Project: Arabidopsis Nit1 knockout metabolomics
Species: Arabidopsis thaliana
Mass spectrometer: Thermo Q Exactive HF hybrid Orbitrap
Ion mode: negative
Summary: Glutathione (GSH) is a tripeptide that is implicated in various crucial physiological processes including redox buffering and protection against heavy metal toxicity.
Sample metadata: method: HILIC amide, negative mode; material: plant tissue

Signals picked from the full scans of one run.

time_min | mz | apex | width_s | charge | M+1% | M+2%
5.71 | 197.807 | 7.8e5 | 4 | - | - | -
5.71 | 195.810 | 6.0e5 | 4 | - | - | -
5.71 | 216.877 | 2.6e5 | 6 | - | - | -
5.72 | 189.857 | 8.3e5 | 5 | - | - | -
5.72 | 162.838 | 5.8e5 | 5 | - | - | -
5.72 | 160.841 | 5.7e5 | 5 | - | - | -
5.73 | 212.056 | 2.7e5 | 3 | - | - | -
5.74 | 98.955 | 2.2e5 | 4 | - | - | -
5.74 | 841.102 | 3.5e6 | 2 | 1 | 31 | 32
5.74 | 105.011 | 3.3e6 | 3 | - | - | -
5.74 | 105.014 | 1.6e6 | 3 | - | - | -
5.74 | 424.038 | 1.2e6 | 3 | 1 | 16 | -
5.74 | 320.959 | 7.3e5 | 3 | - | - | -
5.74 | 241.899 | 6.3e5 | 3 | - | - | -
5.74 | 417.689 | 6.3e5 | 2 | - | - | -
5.74 | 241.002 | 6.2e5 | 3 | - | - | -
5.74 | 518.013 | 5.9e5 | 3 | - | - | -
5.74 | 194.927 | 5.6e5 | 4 | - | - | -
5.74 | 74.989 | 4.6e5 | 3 | - | - | -
5.74 | 105.510 | 4.6e5 | 3 | - | - | -
5.74 | 105.262 | 4.5e5 | 3 | - | - | -
5.74 | 95.951 | 4.4e5 | 3 | - | - | -
5.74 | 134.894 | 4.0e5 | 6 | - | - | -
5.74 | 422.009 | 2.9e5 | 3 | - | - | -
5.74 | 95.949 | 2.9e5 | 3 | - | - | -
5.74 | 422.016 | 2.8e5 | 2 | - | - | -
5.74 | 74.990 | 2.8e5 | 4 | - | - | -
5.74 | 223.028 | 2.7e5 | 3 | - | - | -
5.74 | 105.513 | 2.5e5 | 3 | - | - | -
5.74 | 501.912 | 2.2e5 | 4 | - | - | -
5.75 | 452.019 | 4.6e5 | 3 | 1 | 31 | 13
5.75 | 199.804 | 3.2e5 | 5 | - | - | -
5.76 | 207.051 | 2.3e5 | 5 | - | - | -
5.76 | 100.932 | 8.3e5 | 11 | - | - | -
5.76 | 178.036 | 7.6e5 | 4 | - | - | -
5.76 | 115.920 | 2.3e5 | 14 | - | - | -
5.78 | 309.062 | 1.1e6 | 5 | 1 | 13 | -
5.78 | 87.007 | 5.5e5 | 15 | - | - | -
5.78 | 349.151 | 4.9e5 | 3 | - | - | -
5.78 | 135.011 | 3.7e5 | 6 | - | - | -
5.78 | 193.050 | 2.7e5 | 3 | - | - | -
5.78 | 593.152 | 2.6e5 | 3 | - | - | -
5.79 | 85.028 | 4.2e5 | 3 | - | - | -
5.80 | 145.013 | 8.0e5 | 7 | 1 | 7 | -
5.80 | 387.079 | 5.6e5 | 3 | 1 | 14 | -
5.81 | 195.029 | 1.6e6 | 5 | 1 | 10 | -
5.81 | 831.505 | 1.5e6 | 2 | 1 | 51 | -
5.81 | 833.520 | 1.2e6 | 3 | 1 | 46 | -
5.81 | 431.120 | 6.9e5 | 3 | 1 | 24 | -
5.81 | 133.050 | 6.8e5 | 4 | - | - | -
5.81 | 89.023 | 5.8e5 | 4 | - | - | -
5.81 | 385.114 | 5.6e5 | 3 | 1 | 20 | -
5.81 | 404.070 | 2.5e5 | 3 | - | - | -
5.81 | 147.065 | 4.9e5 | 9 | - | - | -
5.82 | 133.013 | 1.5e6 | 2 | 1 | 6 | -
5.82 | 221.118 | 3.2e5 | 3 | 1 | 15 | -
5.83 | 487.125 | 3.5e6 | 3 | 1 | 26 | 5
5.83 | 256.020 | 4.3e5 | 10 | 1 | 5 | -
5.83 | 679.153 | 2.8e5 | 3 | 1 | 37 | -
5.84 | 175.024 | 6.9e5 | 5 | - | - | -
5.84 | 498.162 | 2.0e6 | 3 | 1 | 24 | 6
5.84 | 544.168 | 1.7e6 | 3 | 1 | 28 | 5
5.84 | 561.158 | 1.2e6 | 3 | 1 | 23 | 6
5.84 | 132.867 | 5.2e5 | 4 | - | - | -
5.84 | 534.139 | 3.5e5 | 2 | - | - | -
5.84 | 241.899 | 3.5e5 | 4 | - | - | -
5.85 | 129.018 | 2.8e6 | 11 | - | - | -
5.85 | 91.002 | 1.9e6 | 2 | - | - | -
5.85 | 94.980 | 1.9e6 | 2 | - | - | -
5.85 | 133.013 | 1.5e6 | 7 | - | - | -
5.85 | 185.031 | 1.3e6 | 10 | - | - | -
5.85 | 287.008 | 1.2e6 | 3 | 1 | 9 | 5
5.85 | 228.037 | 9.1e5 | 9 | - | - | -
5.85 | 100.003 | 7.5e5 | 2 | - | - | -
5.85 | 228.000 | 7.4e5 | 9 | - | - | -
5.85 | 72.992 | 7.1e5 | 3 | - | - | -
5.85 | 101.023 | 5.7e5 | 15 | - | - | -
5.85 | 85.028 | 5.6e5 | 5 | 1 | 4 | -
5.85 | 594.151 | 5.0e5 | 2 | - | - | -
5.85 | 292.031 | 4.5e5 | 9 | - | - | -
5.85 | 365.124 | 3.8e5 | 6 | 1 | 22 | -
5.85 | 142.025 | 3.2e5 | 8 | - | - | -
5.85 | 197.807 | 2.7e5 | 4 | - | - | -
5.85 | 347.026 | 2.6e5 | 7 | 1 | 20 | -
5.85 | 378.083 | 2.6e5 | 3 | 1 | 22 | -
5.85 | 208.985 | 2.4e5 | 9 | - | - | -
5.86 | 83.013 | 2.2e5 | 9 | - | - | -
5.87 | 197.066 | 2.4e6 | 5 | 1 | 6 | 1
5.87 | 91.002 | 1.8e6 | 3 | - | - | -
5.87 | 214.880 | 6.1e5 | 4 | - | - | -
5.87 | 187.860 | 5.6e5 | 4 | - | - | -
5.87 | 189.857 | 3.8e5 | 4 | - | - | -
5.88 | 228.993 | 3.5e6 | 9 | 1 | 7 | 2
5.88 | 535.146 | 7.7e5 | 4 | 1 | 25 | -
5.88 | 132.867 | 7.1e5 | 6 | - | - | -
5.88 | 100.932 | 5.5e5 | 3 | - | - | -
5.88 | 187.037 | 4.6e5 | 5 | - | - | -
5.88 | 215.032 | 4.5e5 | 6 | - | - | -
5.88 | 146.965 | 3.7e5 | 4 | - | - | -
5.88 | 113.023 | 3.1e5 | 10 | - | - | -
5.88 | 225.061 | 2.7e5 | 8 | - | - | -
5.88 | 214.056 | 2.5e5 | 5 | - | - | -
5.88 | 100.003 | 7.3e5 | 6 | - | - | -
5.89 | 374.059 | 2.1e6 | 3 | 1 | 12 | 8
5.89 | 179.055 | 9.3e5 | 10 | 1 | 7 | 5
5.89 | 115.002 | 4.8e5 | 2 | - | - | -
5.89 | 134.864 | 4.8e5 | 8 | - | - | -
5.89 | 103.002 | 4.7e5 | 3 | - | - | -
5.89 | 242.052 | 4.6e5 | 8 | - | - | -
5.89 | 161.045 | 2.8e5 | 13 | - | - | -
5.90 | 89.023 | 7.1e5 | 8 | - | - | -
5.90 | 424.051 | 2.3e5 | 4 | - | - | -
5.91 | 339.108 | 3.1e6 | 4 | 1 | 17 | 2
5.91 | 406.031 | 1.1e6 | 3 | 1 | 16 | -
5.91 | 133.050 | 6.1e5 | 4 | 1 | 6 | -
5.91 | 656.148 | 4.9e5 | 2 | 1 | 28 | -
5.91 | 87.007 | 4.2e5 | 4 | - | - | -
5.91 | 191.019 | 3.5e6 | 12 | 1 | 6 | -
5.91 | 91.002 | 1.7e6 | 9 | - | - | -
5.91 | 72.992 | 6.1e5 | 5 | - | - | -
5.92 | 533.167 | 5.8e5 | 2 | 1 | 25 | -
5.93 | 519.100 | 2.8e5 | 4 | - | - | -
5.94 | 337.358 | 4.0e5 | 2 | - | - | -
5.94 | 340.800 | 4.0e5 | 3 | - | - | -
5.94 | 717.109 | 3.3e5 | 4 | - | - | -
5.94 | 223.981 | 2.4e5 | 3 | - | - | -
5.95 | 121.028 | 1.7e6 | 2 | 1 | 13 | -
5.95 | 331.576 | 3.7e5 | 4 | - | - | -
5.96 | 164.047 | 4.0e6 | 5 | 1 | 6 | -
5.96 | 208.037 | 3.7e6 | 5 | - | - | -
5.96 | 115.002 | 3.4e6 | 6 | - | - | -
5.96 | 84.769 | 3.3e6 | 5 | - | - | -
5.96 | 71.013 | 3.1e6 | 7 | - | - | -
5.96 | 532.103 | 2.1e6 | 10 | 1 | 25 | -
5.96 | 193.013 | 1.4e6 | 5 | - | - | -
5.96 | 163.039 | 9.1e5 | 5 | - | - | -
5.96 | 179.071 | 8.0e5 | 5 | - | - | -
5.96 | 135.044 | 6.1e5 | 5 | - | - | -
5.96 | 701.135 | 4.9e5 | 4 | - | - | -
5.96 | 337.150 | 4.8e5 | 3 | - | - | -
5.96 | 68.006 | 3.7e5 | 3 | - | - | -
5.96 | 323.042 | 3.5e5 | 4 | - | - | -
5.96 | 93.033 | 3.3e5 | 3 | - | - | -
5.96 | 132.020 | 3.1e5 | 2 | - | - | -
5.96 | 119.049 | 3.1e5 | 4 | - | - | -
5.96 | 227.185 | 2.8e5 | 4 | - | - | -
5.96 | 219.046 | 2.6e5 | 7 | - | - | -
5.96 | 339.957 | 2.6e5 | 6 | - | - | -
5.97 | 321.062 | 2.5e6 | 6 | 1 | 17 | -
5.97 | 75.462 | 2.1e6 | 4 | - | - | -
5.97 | 85.019 | 9.3e5 | 6 | - | - | -
5.97 | 75.573 | 6.4e5 | 4 | - | - | -
5.97 | 75.463 | 5.6e5 | 5 | - | - | -
5.97 | 169.788 | 5.6e5 | 4 | - | - | -
5.97 | 371.135 | 5.1e5 | 3 | - | - | -
5.97 | 85.020 | 4.9e5 | 5 | - | - | -
5.97 | 383.062 | 4.3e5 | 3 | - | - | -
5.97 | 169.793 | 3.7e5 | 3 | - | - | -
5.97 | 304.249 | 3.5e5 | 3 | - | - | -
5.97 | 355.067 | 3.5e5 | 4 | - | - | -
5.97 | 239.056 | 3.0e5 | 3 | - | - | -
5.97 | 348.072 | 4.6e5 | 3 | - | - | -
5.97 | 422.043 | 4.3e5 | 4 | - | - | -
5.98 | 817.145 | 9.5e5 | 2 | - | - | -
5.98 | 119.266 | 9.5e5 | 2 | - | - | -
5.98 | 119.269 | 5.1e5 | 2 | - | - | -
5.98 | 209.041 | 4.6e5 | 4 | - | - | -
5.98 | 98.963 | 3.8e5 | 4 | - | - | -
5.98 | 513.089 | 3.5e5 | 5 | - | - | -
5.98 | 147.044 | 3.1e5 | 5 | - | - | -
5.98 | 219.048 | 2.5e5 | 4 | - | - | -
5.99 | 259.013 | 1.2e6 | 3 | - | - | -
5.99 | 557.022 | 1.0e6 | 2 | - | - | -
5.99 | 71.011 | 6.2e5 | 6 | - | - | -
6.00 | 241.002 | 3.5e6 | 3 | - | - | -
6.00 | 98.955 | 2.0e6 | 4 | - | - | -
6.00 | 338.954 | 1.7e6 | 8 | - | - | -
6.00 | 223.120 | 1.3e6 | 2 | - | - | -
6.00 | 379.943 | 1.2e6 | 3 | - | - | -
6.00 | 320.959 | 8.5e5 | 3 | - | - | -
6.00 | 285.001 | 8.0e5 | 4 | - | - | -
6.00 | 176.916 | 6.7e5 | 3 | - | - | -
6.00 | 224.866 | 6.2e5 | 2 | - | - | -
6.00 | 317.996 | 5.0e5 | 2 | - | - | -
6.00 | 331.571 | 4.8e5 | 4 | - | - | -
6.00 | 440.084 | 4.6e5 | 10 | - | - | -
6.00 | 451.046 | 3.4e5 | 2 | - | - | -
6.00 | 527.011 | 3.4e6 | 3 | 1 | 22 | 11
6.00 | 111.763 | 2.5e6 | 3 | - | - | -
6.00 | 438.998 | 2.0e6 | 9 | 1 | 28 | -
6.00 | 787.135 | 1.4e6 | 3 | 1 | 31 | -
6.00 | 111.766 | 1.2e6 | 3 | - | - | -
6.00 | 545.022 | 1.1e6 | 3 | - | - | -
6.00 | 815.160 | 5.9e5 | 2 | - | - | -
6.00 | 74.989 | 3.3e5 | 3 | - | - | -
6.01 | 196.923 | 7.8e5 | 3 | - | - | -
6.01 | 895.117 | 7.2e5 | 2 | - | - | -
6.01 | 346.832 | 3.3e5 | 2 | - | - | -
6.02 | 95.951 | 4.0e5 | 3 | - | - | -
6.02 | 112.014 | 3.7e5 | 3 | - | - | -
6.02 | 283.086 | 3.0e5 | 5 | - | - | -
6.02 | 207.050 | 2.4e5 | 2 | - | - | -
6.03 | 372.043 | 2.5e6 | 3 | 1 | 10 | -
6.03 | 175.024 | 8.4e5 | 2 | - | - | -
6.03 | 205.044 | 4.4e5 | 3 | - | - | -
6.04 | 421.050 | 2.8e5 | 4 | - | - | -
6.05 | 519.100 | 3.6e5 | 4 | - | - | -
6.05 | 182.996 | 2.7e5 | 4 | - | - | -
6.05 | 187.941 | 2.3e5 | 6 | - | - | -
6.06 | 207.030 | 8.6e5 | 6 | - | - | -
6.06 | 369.083 | 7.6e5 | 6 | 1 | 26 | -
6.06 | 231.931 | 7.0e5 | 8 | - | - | -
6.06 | 469.256 | 3.8e5 | 3 | - | - | -
6.07 | 439.161 | 4.1e5 | 3 | 1 | 29 | -
6.07 | 339.189 | 5.2e5 | 4 | - | - | -
6.10 | 338.957 | 4.5e5 | 4 | - | - | -
6.10 | 323.088 | 4.2e5 | 4 | 1 | 16 | -
6.10 | 535.146 | 4.1e5 | 4 | - | - | -
6.10 | 701.135 | 3.8e5 | 11 | 1 | 32 | -
6.10 | 361.114 | 3.0e5 | 2 | - | - | -
6.10 | 223.000 | 2.6e5 | 4 | - | - | -
6.10 | 129.018 | 2.3e6 | 5 | 1 | 6 | -
6.10 | 100.003 | 5.9e5 | 4 | - | - | -
6.10 | 72.992 | 5.7e5 | 6 | - | - | -
6.10 | 112.987 | 3.6e5 | 6 | - | - | -
6.10 | 188.035 | 3.3e5 | 3 | - | - | -
6.10 | 161.008 | 2.9e5 | 5 | - | - | -
6.11 | 100.932 | 6.1e5 | 15 | - | - | -
6.11 | 717.109 | 3.4e5 | 11 | 1 | 30 | -
6.12 | 418.085 | 6.1e5 | 2 | 1 | 19 | -
6.12 | 463.049 | 3.9e5 | 2 | - | - | -
6.13 | 159.029 | 2.3e5 | 21 | - | - | -
6.13 | 132.867 | 4.2e5 | 9 | - | - | -
6.13 | 407.060 | 3.2e5 | 14 | - | - | -
6.14 | 111.008 | 6.5e5 | 7 | - | - | -
6.14 | 89.023 | 5.6e5 | 10 | - | - | -
6.14 | 219.014 | 5.3e5 | 32 | - | - | -
6.14 | 292.031 | 3.7e5 | 27 | 1 | 13 | -
6.14 | 149.045 | 2.9e5 | 25 | - | - | -
6.15 | 133.050 | 8.7e5 | 7 | - | - | -
6.15 | 100.003 | 7.6e5 | 4 | - | - | -
6.15 | 345.109 | 5.8e5 | 3 | 1 | 21 | -
6.15 | 72.992 | 5.7e5 | 5 | - | - | -
6.15 | 100.932 | 5.4e5 | 3 | - | - | -
6.15 | 103.002 | 3.0e5 | 23 | - | - | -
6.15 | 342.128 | 2.8e5 | 4 | - | - | -
6.17 | 341.124 | 1.5e6 | 5 | - | - | -
6.17 | 500.157 | 9.3e5 | 5 | 1 | 30 | -
6.17 | 373.150 | 5.6e5 | 5 | 1 | 20 | -
6.17 | 440.024 | 3.4e5 | 15 | - | - | -
6.17 | 338.953 | 2.2e5 | 6 | - | - | -
6.18 | 91.002 | 1.9e6 | 4 | - | - | -
6.18 | 267.074 | 2.4e5 | 2 | - | - | -
6.19 | 111.008 | 5.6e5 | 3 | - | - | -
6.20 | 523.148 | 5.9e5 | 2 | 1 | 15 | -
6.20 | 133.013 | 5.7e5 | 4 | - | - | -
6.21 | 709.131 | 5.7e5 | 2 | 1 | 32 | -
6.21 | 432.046 | 2.5e5 | 3 | - | - | -
6.22 | 217.035 | 1.1e6 | 4 | 1 | 10 | -
6.22 | 357.119 | 6.5e5 | 3 | 1 | 19 | -
6.22 | 132.867 | 4.1e5 | 4 | - | - | -
6.22 | 236.056 | 2.8e5 | 6 | 1 | 17 | -
6.23 | 100.003 | 6.1e5 | 4 | - | - | -
6.23 | 89.023 | 6.1e5 | 10 | - | - | -
6.23 | 111.008 | 5.3e5 | 3 | - | - | -
6.23 | 151.039 | 4.0e5 | 3 | - | - | -
6.23 | 112.984 | 3.8e5 | 15 | - | - | -
6.24 | 338.089 | 3.0e6 | 2 | 1 | 20 | -
6.24 | 678.169 | 1.8e6 | 2 | - | - | -
6.24 | 401.084 | 1.6e6 | 2 | 1 | 18 | -
6.24 | 533.145 | 6.8e5 | 2 | 1 | 19 | -
6.24 | 384.094 | 5.4e5 | 2 | 1 | 19 | -
6.24 | 121.028 | 4.3e5 | 3 | - | - | -
6.24 | 195.029 | 3.1e5 | 3 | - | - | -
6.24 | 194.049 | 2.9e6 | 3 | 1 | 9 | 4
6.24 | 534.129 | 3.5e5 | 3 | - | - | -
6.24 | 386.077 | 2.3e5 | 3 | - | - | -
6.26 | 283.104 | 2.9e6 | 3 | 1 | 11 | -
6.26 | 100.932 | 6.4e5 | 7 | - | - | -
6.26 | 111.008 | 6.2e5 | 4 | - | - | -
6.26 | 72.992 | 5.7e5 | 4 | - | - | -
6.26 | 300.094 | 2.5e5 | 3 | - | - | -
6.28 | 535.146 | 3.0e6 | 3 | 1 | 28 | 6
6.28 | 215.032 | 3.8e5 | 17 | - | - | -
6.28 | 365.124 | 2.7e5 | 3 | 1 | 22 | -
6.28 | 419.135 | 2.5e5 | 3 | 1 | 24 | -
6.28 | 147.065 | 2.3e5 | 30 | 1 | 7 | -
6.28 | 128.958 | 2.2e5 | 31 | - | - | -
6.28 | 179.055 | 6.6e5 | 22 | 1 | 9 | -
6.28 | 112.987 | 4.5e5 | 12 | - | - | -
6.28 | 113.023 | 2.2e5 | 24 | - | - | -
6.29 | 72.992 | 5.5e5 | 2 | - | - | -
6.30 | 99.008 | 1.2e6 | 8 | - | - | -
6.30 | 100.003 | 7.3e5 | 9 | - | - | -
6.30 | 309.062 | 6.9e5 | 5 | 1 | 14 | -
6.30 | 242.052 | 6.6e5 | 17 | 1 | 7 | -
6.30 | 193.050 | 4.1e5 | 5 | 1 | 14 | -
6.31 | 349.042 | 2.6e6 | 3 | 1 | 12 | 3
6.31 | 241.899 | 4.9e5 | 2 | - | - | -
6.31 | 506.120 | 4.7e5 | 2 | 1 | 17 | -
6.32 | 391.100 | 8.6e5 | 3 | 1 | 13 | -
6.32 | 374.110 | 6.8e5 | 3 | 1 | 15 | -
6.32 | 100.932 | 6.0e5 | 2 | - | - | -
6.32 | 166.050 | 3.7e5 | 3 | - | - | -
6.32 | 668.185 | 3.2e5 | 3 | 1 | 37 | -
6.33 | 112.986 | 4.3e5 | 4 | - | - | -
6.33 | 361.114 | 2.7e5 | 3 | - | - | -
6.34 | 808.233 | 8.1e5 | 3 | 1 | 41 | 14
6.34 | 544.168 | 2.4e5 | 2 | - | - | -
6.35 | 514.157 | 2.6e6 | 2 | 1 | 23 | 5
6.35 | 531.147 | 2.5e6 | 3 | 1 | 24 | 6
6.35 | 468.151 | 1.0e6 | 3 | 1 | 24 | -
6.35 | 504.129 | 7.8e5 | 3 | 1 | 25 | -
6.36 | 325.078 | 2.7e5 | 28 | - | - | -
6.36 | 100.932 | 6.4e5 | 6 | - | - | -
6.37 | 236.005 | 2.4e6 | 29 | 1 | 7 | -
6.37 | 129.018 | 1.5e6 | 15 | - | - | -
6.37 | 139.984 | 6.5e5 | 3 | - | - | -
6.37 | 72.992 | 5.7e5 | 10 | - | - | -
6.37 | 424.050 | 4.7e5 | 25 | - | - | -
6.37 | 112.987 | 4.5e5 | 5 | - | - | -
6.37 | 427.198 | 3.3e5 | 3 | 1 | 30 | -
6.37 | 85.028 | 3.1e5 | 4 | - | - | -
6.37 | 473.203 | 2.3e5 | 2 | 1 | 24 | -
6.38 | 111.008 | 6.3e5 | 6 | 1 | 7 | -
6.38 | 617.263 | 3.4e5 | 4 | 1 | 48 | -
6.38 | 709.131 | 3.3e5 | 2 | 1 | 28 | -
6.39 | 175.024 | 2.1e6 | 2 | 1 | 6 | -
6.39 | 432.046 | 5.9e5 | 3 | 1 | 14 | -
6.39 | 96.959 | 2.3e5 | 2 | - | - | -
6.39 | 515.105 | 2.2e5 | 2 | - | - | -
6.40 | 242.015 | 2.5e5 | 28 | - | - | -
6.40 | 85.028 | 2.5e5 | 2 | - | - | -
6.41 | 291.033 | 4.2e5 | 8 | - | - | -
6.41 | 116.927 | 3.1e5 | 32 | - | - | -
6.41 | 335.135 | 2.9e5 | 3 | 1 | 15 | -
6.43 | 228.037 | 4.0e6 | 8 | 1 | 6 | 1
6.43 | 568.118 | 1.1e6 | 7 | 1 | 27 | 7
6.43 | 185.031 | 6.6e5 | 8 | - | - | -
6.43 | 111.008 | 5.3e5 | 4 | - | - | -
6.44 | 330.047 | 4.0e6 | 10 | 1 | 12 | -
6.44 | 323.135 | 1.6e6 | 2 | 1 | 15 | 2
6.44 | 384.115 | 7.3e5 | 2 | 1 | 15 | -
6.44 | 100.003 | 7.3e5 | 5 | 1 | 4 | -
6.44 | 223.097 | 3.1e5 | 4 | 1 | 16 | -
6.44 | 500.157 | 3.0e5 | 3 | 1 | 22 | -
6.44 | 277.129 | 2.8e5 | 2 | 1 | 13 | -
6.44 | 351.120 | 2.7e5 | 3 | - | - | -
6.45 | 144.029 | 1.4e6 | 3 | 1 | 7 | -
6.45 | 336.058 | 7.2e5 | 3 | 1 | 10 | -
6.45 | 241.899 | 4.9e5 | 7 | - | - | -
6.45 | 414.116 | 2.2e5 | 3 | 1 | 15 | -
6.47 | 161.045 | 7.8e5 | 4 | - | - | -
6.47 | 101.023 | 4.3e5 | 4 | - | - | -
6.47 | 112.986 | 3.7e5 | 3 | - | - | -
6.48 | 419.092 | 2.9e5 | 2 | 1 | 25 | -
6.49 | 99.008 | 1.1e6 | 3 | - | - | -
6.50 | 264.088 | 3.8e5 | 3 | 1 | 15 | -
6.50 | 369.083 | 7.8e5 | 2 | 1 | 17 | -
6.50 | 112.984 | 4.0e5 | 5 | - | - | -
6.51 | 133.050 | 1.2e6 | 24 | 1 | 7 | -
6.51 | 161.045 | 1.1e6 | 12 | - | - | -
6.51 | 146.965 | 1.1e6 | 6 | - | - | -
6.51 | 100.932 | 6.5e5 | 8 | - | - | -
6.51 | 100.003 | 5.4e5 | 2 | - | - | -
6.51 | 256.020 | 3.7e5 | 29 | - | - | -
6.51 | 182.031 | 3.4e5 | 6 | - | - | -
6.51 | 357.141 | 2.7e5 | 3 | - | - | -
6.51 | 162.939 | 2.6e5 | 11 | - | - | -
6.52 | 404.069 | 2.5e5 | 2 | - | - | -
6.54 | 247.072 | 1.2e6 | 2 | 1 | 12 | -
6.54 | 133.013 | 4.1e5 | 6 | - | - | -
6.54 | 310.068 | 3.5e5 | 2 | - | - | -
6.55 | 189.857 | 1.3e6 | 2 | - | - | -
6.55 | 214.880 | 8.8e5 | 8 | - | - | -
6.55 | 216.877 | 2.4e5 | 10 | - | - | -
6.56 | 187.860 | 2.0e6 | 2 | - | - | -
6.56 | 91.002 | 1.9e6 | 29 | - | - | -
6.56 | 141.867 | 2.5e5 | 2 | - | - | -
6.58 | 257.819 | 2.9e6 | 3 | - | - | -
6.58 | 96.959 | 2.9e6 | 2 | - | - | -
6.58 | 255.822 | 2.8e6 | 3 | - | - | -
6.58 | 153.868 | 1.3e6 | 8 | - | - | -
6.58 | 572.061 | 1.1e6 | 2 | - | - | -
6.58 | 259.816 | 9.4e5 | 3 | - | - | -
6.58 | 132.867 | 6.1e5 | 8 | - | - | -
6.58 | 320.959 | 5.5e5 | 2 | - | - | -
6.58 | 85.028 | 5.4e5 | 7 | - | - | -
6.58 | 172.842 | 4.0e5 | 2 | - | - | -
6.58 | 241.002 | 3.7e5 | 2 | - | - | -
6.58 | 174.839 | 3.1e5 | 2 | - | - | -
6.58 | 198.808 | 3.0e5 | 2 | - | - | -
6.58 | 219.845 | 2.8e5 | 3 | - | - | -
6.58 | 134.894 | 4.0e6 | 2 | - | - | -
6.58 | 100.003 | 2.7e6 | 1 | - | - | -
6.58 | 205.839 | 1.3e6 | 2 | - | - | -
6.58 | 250.094 | 1.1e6 | 2 | - | - | -
6.58 | 207.836 | 1.0e6 | 2 | - | - | -
6.58 | 123.026 | 9.3e5 | 3 | - | - | -
6.58 | 123.029 | 5.0e5 | 3 | - | - | -
